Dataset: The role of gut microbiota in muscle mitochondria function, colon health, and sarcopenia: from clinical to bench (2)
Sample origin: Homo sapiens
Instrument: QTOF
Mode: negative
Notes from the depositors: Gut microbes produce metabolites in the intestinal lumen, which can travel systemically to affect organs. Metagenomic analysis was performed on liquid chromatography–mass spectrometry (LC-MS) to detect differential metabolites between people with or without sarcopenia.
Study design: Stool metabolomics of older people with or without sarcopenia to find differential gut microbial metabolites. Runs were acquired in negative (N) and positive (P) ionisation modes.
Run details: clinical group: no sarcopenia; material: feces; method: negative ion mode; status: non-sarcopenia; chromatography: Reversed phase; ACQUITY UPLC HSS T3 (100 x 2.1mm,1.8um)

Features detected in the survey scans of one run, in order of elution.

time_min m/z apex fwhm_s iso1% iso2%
1.46 189.858 2.9e2 7 - -
1.47 321.904 1.4e3 4 - -
1.47 280.028 7.2e2 10 - -
1.47 113.061 4.5e2 6 - -
1.48 283.930 6.6e2 8 - -
1.48 495.169 6.4e2 8 - -
1.49 285.928 4.1e2 7 - -
1.49 145.862 3.9e2 11 - -
1.49 468.147 3.7e2 5 - -
1.50 153.042 5.4e2 6 - -
1.50 158.847 3.7e2 29 - -
1.50 228.051 3.1e2 5 - -
1.50 983.988 3.1e2 4 - -
1.50 241.071 2.8e2 5 - -
1.52 197.904 3.2e2 10 - -
1.55 215.886 1.1e3 5 - -
1.55 177.845 6.0e2 62 - -
1.55 217.883 5.7e2 7 - -
1.55 492.183 4.8e2 4 - -
1.55 253.860 4.5e2 5 - -
1.55 200.863 4.1e2 3 - -
1.55 239.931 3.5e2 3 - -
1.55 245.896 2.5e2 4 - -
1.55 251.863 5.3e2 4 - -
1.55 157.863 4.2e2 15 - -
1.55 179.039 3.1e2 3 - -
1.55 255.859 2.8e2 2 - -
1.56 138.056 3.4e2 5 - -
1.57 189.040 1.2e3 7 - -
1.57 141.018 3.1e2 9 - -
1.57 59.015 3.1e2 6 - -
1.58 156.067 9.3e2 6 - -
1.58 154.026 3.8e2 9 - -
1.58 188.093 3.3e2 6 - -
1.59 217.119 8.5e2 6 - -
1.59 209.949 4.7e2 22 - -
1.59 357.872 4.0e2 2 - -
1.59 138.031 1.2e3 4 - -
1.59 103.921 1.0e3 71 - -
1.59 192.958 4.6e2 26 - -
1.60 195.933 3.2e2 9 - -
1.61 146.966 9.2e2 62 - -
1.61 201.834 3.9e2 19 - -
1.61 217.863 2.7e2 4 - -
1.62 201.024 4.1e2 6 - -
1.63 254.067 5.6e2 13 - -
1.63 186.857 3.6e2 11 - -
1.64 201.889 5.4e2 60 - -
1.64 179.841 7.2e2 27 - -
1.65 225.930 6.5e2 57 - -
1.65 223.848 5.6e2 6 - -
1.66 258.145 6.0e2 16 - -
1.66 97.960 3.7e2 30 - -
1.66 180.831 3.5e2 20 - -
1.66 181.839 2.8e2 6 - -
1.67 244.130 5.7e2 7 - -
1.68 189.957 1.3e3 80 - -
1.68 387.140 6.7e2 8 - -
1.68 227.904 3.6e2 12 - -
1.68 197.904 2.8e2 5 - -
1.68 214.879 2.7e2 6 - -
1.69 176.837 1.1e3 64 - -
1.69 251.095 6.1e2 6 - -
1.69 243.897 5.7e2 39 - -
1.69 184.885 3.2e2 9 - -
1.69 264.051 3.1e2 3 - -
1.69 224.827 5.8e2 62 - -
1.69 210.901 4.1e2 25 - -
1.69 981.016 3.8e2 22 - -
1.69 245.895 3.4e2 7 - -
1.71 222.830 7.0e2 63 - -
1.71 239.104 5.1e2 6 - -
1.71 199.109 3.6e2 2 - -
1.72 201.124 1.4e3 5 - -
1.72 181.054 4.6e2 5 - -
1.72 289.093 2.4e2 3 - -
1.73 113.025 9.6e2 5 - -
1.73 257.897 9.5e2 4 - -
1.73 69.035 6.3e2 4 - -
1.73 295.870 5.5e2 4 - -
1.73 153.018 4.9e2 3 - -
1.73 195.053 4.7e2 3 - -
1.73 250.983 3.9e2 5 - -
1.73 216.012 3.6e2 2 - -
1.73 231.978 3.3e2 2 - -
1.74 277.897 2.9e2 2 - -
1.74 197.068 9.4e2 4 - -
1.74 243.917 5.6e2 4 - -
1.74 237.099 4.7e2 2 - -
1.75 305.087 3.5e2 2 - -
1.75 199.060 3.0e2 3 - -
1.76 241.919 5.5e2 5 - -
1.76 316.152 4.2e2 4 - -
1.76 193.816 3.4e2 7 - -
1.76 495.166 2.4e2 2 - -
1.77 239.056 5.4e2 5 - -
1.77 517.212 4.6e2 11 - -
1.78 493.167 6.3e2 13 - -
1.78 112.041 4.0e2 9 - -
1.78 555.160 3.9e2 4 - -
1.79 165.913 6.6e2 62 - -
1.79 173.045 3.2e2 4 - -
1.79 187.062 3.1e2 3 - -
1.80 520.187 5.7e2 11 - -
1.80 103.055 5.0e2 3 - -
1.80 225.077 3.5e2 3 - -
1.80 197.044 3.2e2 5 - -
1.81 284.021 7.1e2 4 - -
1.81 246.075 6.2e2 3 - -
1.81 222.034 4.7e2 2 - -
1.81 293.114 3.4e2 2 - -
1.81 184.885 3.1e2 4 - -
1.81 324.913 3.0e2 2 - -
1.81 180.831 2.9e2 5 - -
1.81 367.006 2.8e2 4 - -
1.82 143.071 7.3e2 4 - -
1.82 257.114 5.3e2 7 - -
1.82 249.049 4.9e2 3 - -
1.82 184.062 3.2e2 8 - -
1.82 254.975 3.0e2 2 - -
1.83 198.078 2.7e2 3 - -
1.84 291.988 5.3e2 77 - -
1.85 110.985 3.2e2 10 - -
1.85 245.893 3.1e2 5 - -
1.86 178.834 1.0e3 100 - -
1.86 187.108 8.3e2 6 - -
1.86 108.021 6.1e2 3 - -
1.86 175.061 6.1e2 7 - -
1.86 367.197 3.2e2 2 - -
1.87 411.188 3.4e2 3 - -
1.88 117.020 4.5e2 93 - -
1.89 215.054 3.2e2 8 - -
1.89 231.135 8.2e2 4 - -
1.89 152.036 6.5e2 4 - -
1.89 245.895 2.8e2 6 - -
1.90 201.124 1.1e3 4 - -
1.90 241.921 4.1e2 3 - -
1.90 243.917 3.9e2 2 - -
1.90 302.172 3.7e2 4 - -
1.90 197.903 2.9e2 12 - -
1.91 145.862 4.2e2 45 - -
1.91 157.863 3.4e2 9 - -
1.92 240.051 5.9e2 5 - -
1.92 279.135 3.9e2 2 - -
1.92 131.071 2.9e2 2 - -
1.93 260.023 3.1e2 3 - -
1.94 288.156 5.8e2 4 - -
1.94 211.047 7.8e2 3 - -
1.94 173.045 4.0e2 5 - -
1.94 97.960 3.2e2 8 - -
1.95 236.056 7.5e2 10 - -
1.95 441.161 4.0e2 4 - -
1.95 358.977 2.9e2 4 - -
1.97 184.885 3.2e2 6 - -
1.97 227.904 3.0e2 10 - -
1.98 228.088 5.0e2 5 - -
1.98 203.886 3.7e2 29 - -
1.99 115.041 6.1e2 6 - -
1.99 195.932 3.4e2 11 - -
1.99 90.987 2.9e2 2 - -
1.99 258.146 5.4e2 2 - -
1.99 983.991 2.8e2 2 - -
2.00 210.900 4.5e2 28 - -
2.00 198.041 4.0e2 5 - -
2.00 188.036 4.0e2 6 - -
2.01 229.155 1.4e3 4 - -
2.01 225.087 4.2e2 2 - -
2.01 241.082 3.8e2 3 - -
2.02 259.082 9.2e2 6 - -
2.02 131.071 3.6e2 3 - -
2.02 318.923 3.1e2 2 - -
2.03 144.045 7.1e2 7 - -
2.03 330.167 4.0e2 3 - -
2.03 320.920 3.8e2 2 - -
2.03 232.029 3.3e2 4 - -
2.03 357.089 2.9e2 3 - -
2.04 131.035 9.2e2 4 - -
2.04 230.103 5.3e2 3 - -
2.04 87.045 7.0e2 4 - -
2.04 344.966 4.4e2 2 - -
2.05 239.104 7.3e2 4 - -
2.05 380.941 5.9e2 2 - -
2.05 195.053 5.9e2 2 - -
2.05 378.943 5.7e2 2 - -
2.05 256.082 5.1e2 4 - -
2.05 242.067 4.8e2 5 - -
2.06 342.968 5.7e2 3 - -
2.07 146.083 6.9e2 3 - -
2.08 223.846 5.0e2 9 - -
2.08 297.062 4.8e2 5 - -
2.08 346.162 4.6e2 2 - -
2.08 955.969 2.5e2 7 - -
2.09 194.928 8.3e2 34 - -
2.09 209.949 4.9e2 36 - -
2.09 243.897 4.6e2 18 - -
2.10 222.952 4.7e2 73 - -
2.10 184.884 3.4e2 16 - -
2.10 80.965 2.4e2 4 - -
2.12 239.056 6.9e2 4 - -
2.13 158.046 6.7e2 2 - -
